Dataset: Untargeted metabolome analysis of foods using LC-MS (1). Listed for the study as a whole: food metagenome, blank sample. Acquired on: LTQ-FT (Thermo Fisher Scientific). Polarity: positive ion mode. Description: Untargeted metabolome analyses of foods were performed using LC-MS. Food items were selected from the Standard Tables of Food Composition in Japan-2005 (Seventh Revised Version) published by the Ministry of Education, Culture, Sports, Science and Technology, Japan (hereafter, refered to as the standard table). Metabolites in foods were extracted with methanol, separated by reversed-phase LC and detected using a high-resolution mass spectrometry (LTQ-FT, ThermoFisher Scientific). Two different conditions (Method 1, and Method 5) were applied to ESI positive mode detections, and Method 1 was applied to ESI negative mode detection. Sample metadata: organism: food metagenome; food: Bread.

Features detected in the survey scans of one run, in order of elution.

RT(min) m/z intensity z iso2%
9.68 520.211 2.6e4 - -
9.68 450.503 2.5e4 - -
9.68 243.000 2.5e4 - -
9.68 516.230 2.4e4 - -
9.71 690.540 9.0e4 - -
9.71 562.950 7.9e4 - -
9.71 612.644 7.5e4 - -
9.71 552.436 5.3e4 - -
9.71 847.063 4.2e4 - -
9.71 630.934 3.8e4 - -
9.71 711.902 3.7e4 - -
9.71 845.073 3.3e4 - -
9.71 460.367 2.9e4 - -
9.71 1129.400 2.6e4 - -
9.71 424.943 2.4e4 - -
9.75 562.070 9.3e4 - -
9.75 280.993 8.2e4 - -
9.75 613.816 7.9e4 - -
9.75 967.415 7.6e4 - -
9.75 1120.606 7.2e4 - -
9.75 1124.107 6.4e4 - -
9.75 789.182 6.1e4 - -
9.75 748.640 6.0e4 - -
9.75 1381.033 5.2e4 - -
9.75 673.218 5.1e4 - -
9.75 709.905 4.8e4 - -
9.75 613.803 4.6e4 - -
9.75 481.132 4.5e4 - -
9.75 1125.866 4.4e4 - -
9.75 394.595 4.0e4 - -
9.75 690.523 3.9e4 - -
9.75 920.709 3.8e4 - -
9.75 671.961 3.5e4 - -
9.75 615.790 3.4e4 - -
9.75 518.835 3.4e4 - -
9.75 1353.989 3.3e4 - -
9.75 789.165 3.2e4 - -
9.75 479.849 3.2e4 - -
9.75 552.425 3.1e4 2 -
9.75 562.510 3.1e4 - -
9.75 561.632 3.0e4 - -
9.75 519.585 2.9e4 2 -
9.75 520.336 2.6e4 - -
9.75 502.215 2.6e4 - -
9.75 243.997 2.4e4 - -
9.77 964.821 1.0e5 - -
9.77 519.210 9.4e4 - -
9.77 962.240 9.3e4 - -
9.77 614.738 8.9e4 - -
9.77 192.062 8.7e4 1 23
9.77 517.715 8.6e4 - -
9.77 424.956 8.3e4 - -
9.77 750.201 7.8e4 - -
9.77 747.085 7.4e4 - -
9.77 789.215 7.3e4 - -
9.77 539.932 7.3e4 1 -
9.77 242.000 7.2e4 - -
9.77 959.673 7.1e4 - -
9.77 677.019 7.1e4 - -
9.77 675.747 6.5e4 - -
9.77 552.456 6.2e4 - -
9.77 563.832 5.9e4 - -
9.77 1127.630 5.7e4 - -
9.77 561.194 5.5e4 - -
9.77 1122.354 5.4e4 - -
9.77 424.971 4.8e4 - -
9.77 613.689 4.5e4 - -
9.77 966.116 3.8e4 - -
9.77 151.035 3.7e4 - -
9.77 1343.873 3.5e4 - -
9.77 631.934 3.4e4 2 -
9.77 483.070 3.2e4 - -
9.77 480.490 2.9e4 - -
9.77 583.895 2.5e4 - -
9.77 841.122 2.5e4 - -
9.77 963.529 2.4e4 - -
9.77 427.950 2.3e4 - -
9.77 309.974 2.3e4 - -
9.77 1112.637 2.2e4 - -
9.80 843.093 1.0e5 - -
9.80 516.971 6.9e4 - -
9.80 538.935 6.6e4 - -
9.80 610.564 5.1e4 - -
9.80 710.907 4.3e4 - -
9.80 839.160 3.6e4 - -
9.80 751.769 3.5e4 - -
9.80 520.713 3.3e4 - -
9.80 482.099 3.2e4 - -
9.80 559.448 2.9e4 - -
9.80 518.088 2.9e4 - -
9.80 327.985 2.8e4 - -
9.80 960.955 2.4e4 - -
9.80 559.884 2.2e4 - -
9.83 425.952 7.0e4 - -
9.83 266.019 3.9e4 - -
9.83 351.001 2.5e4 - -
9.88 690.529 6.8e4 - -
9.91 394.601 3.7e4 - -
10.07 613.833 3.0e4 - -
10.07 423.954 2.3e4 - -
10.16 666.245 2.9e4 - -
10.19 994.642 3.3e4 1 -
10.19 690.518 2.2e4 - -
10.23 705.720 4.5e4 1 -
10.23 745.983 3.6e4 2 -
10.23 664.706 3.2e4 2 -
10.23 786.494 2.8e4 2 -
10.27 664.956 4.7e4 2 -
10.27 705.470 4.4e4 2 -
10.27 746.233 4.2e4 1 -
10.27 885.939 3.9e4 3 -
10.27 831.921 3.6e4 3 -
10.27 705.219 3.0e4 1 -
10.27 745.733 2.8e4 1 -
10.27 939.957 2.6e4 3 -
10.27 584.180 2.3e4 - -
10.30 1317.421 5.2e4 2 -
10.30 624.444 4.6e4 2 -
10.30 624.193 3.6e4 2 -
10.30 583.930 2.5e4 - -
10.30 777.904 2.5e4 3 -
10.30 723.886 2.3e4 3 -
10.34 1236.396 9.8e4 2 -
10.34 1398.447 3.3e4 2 -
10.34 649.219 2.6e4 1 -
10.38 993.314 9.3e4 2 -
10.38 342.139 4.0e4 - -
10.38 325.113 3.4e4 - -
10.41 912.289 3.9e4 2 -
10.41 1055.384 2.5e4 2 -
10.44 1409.443 3.0e4 1 -
10.44 1013.317 2.6e4 1 -
10.44 1409.946 2.5e4 1 -
10.44 1136.410 2.4e4 2 -
10.48 1328.418 6.0e4 2 -
10.48 1177.858 2.6e4 - -
10.48 1085.280 2.5e4 2 -
10.51 690.540 2.9e4 - -
10.51 613.815 2.7e4 - -
10.51 1258.382 2.3e4 2 -
10.54 923.787 1.2e5 - -
10.54 1096.329 4.7e4 2 -
10.54 1119.333 3.0e4 2 -
10.57 1177.358 2.9e4 1 -
10.60 1049.298 3.6e4 2 -
10.62 934.277 5.6e4 - -
10.62 1005.817 4.2e4 - -
10.62 1153.328 3.1e4 1 -
10.62 1106.294 2.7e4 2 -
10.65 1038.306 4.4e4 2 -
10.65 1072.300 3.6e4 2 -
10.65 1025.267 3.3e4 - -
10.65 882.865 2.5e4 - -
10.65 394.605 2.4e4 - -
10.65 1002.264 2.4e4 2 -
10.65 1208.275 2.4e4 2 -
10.65 1187.822 2.2e4 - -
10.68 1015.304 6.3e4 2 -
10.68 991.273 3.4e4 2 -
10.68 1059.261 3.2e4 2 -
10.68 1083.291 3.1e4 1 -
10.68 710.849 2.9e4 - -
10.68 1093.757 2.6e4 - -
10.68 1263.224 2.3e4 - -
10.68 950.853 2.2e4 - -
10.70 1195.236 3.4e4 - -
10.70 957.278 3.3e4 2 -
10.70 968.271 3.1e4 2 -
10.70 924.790 2.9e4 - -
10.70 1127.248 2.5e4 2 -
10.70 678.903 2.3e4 - -
10.70 1195.738 2.2e4 - -
10.73 934.777 4.8e4 - -
10.73 690.580 3.7e4 - -
10.73 978.235 3.5e4 2 -
10.73 789.232 3.1e4 - -
10.73 1025.768 2.5e4 - -
10.73 1229.230 2.4e4 - -
10.73 935.279 2.3e4 - -
10.75 1080.217 3.8e4 2 -
10.75 1114.712 2.3e4 2 -
10.78 613.836 5.5e4 - -
10.78 944.240 3.9e4 - -
10.78 1093.256 3.4e4 - -
10.78 446.888 3.4e4 - -
10.78 1046.223 3.3e4 2 -
10.78 635.378 2.7e4 - -
10.78 1036.258 2.7e4 - -
10.78 1250.186 2.4e4 2 -
10.78 1216.193 2.4e4 2 -
10.78 1104.246 2.3e4 2 -
10.78 876.754 2.2e4 - -
10.81 1284.180 3.3e4 - -
10.81 1012.731 3.1e4 - -
10.81 394.607 3.0e4 - -
10.81 853.250 2.8e4 2 -
10.81 746.890 2.3e4 - -
10.85 842.260 1.1e5 2 -
10.85 690.553 6.5e4 - -
10.85 613.826 5.7e4 - -
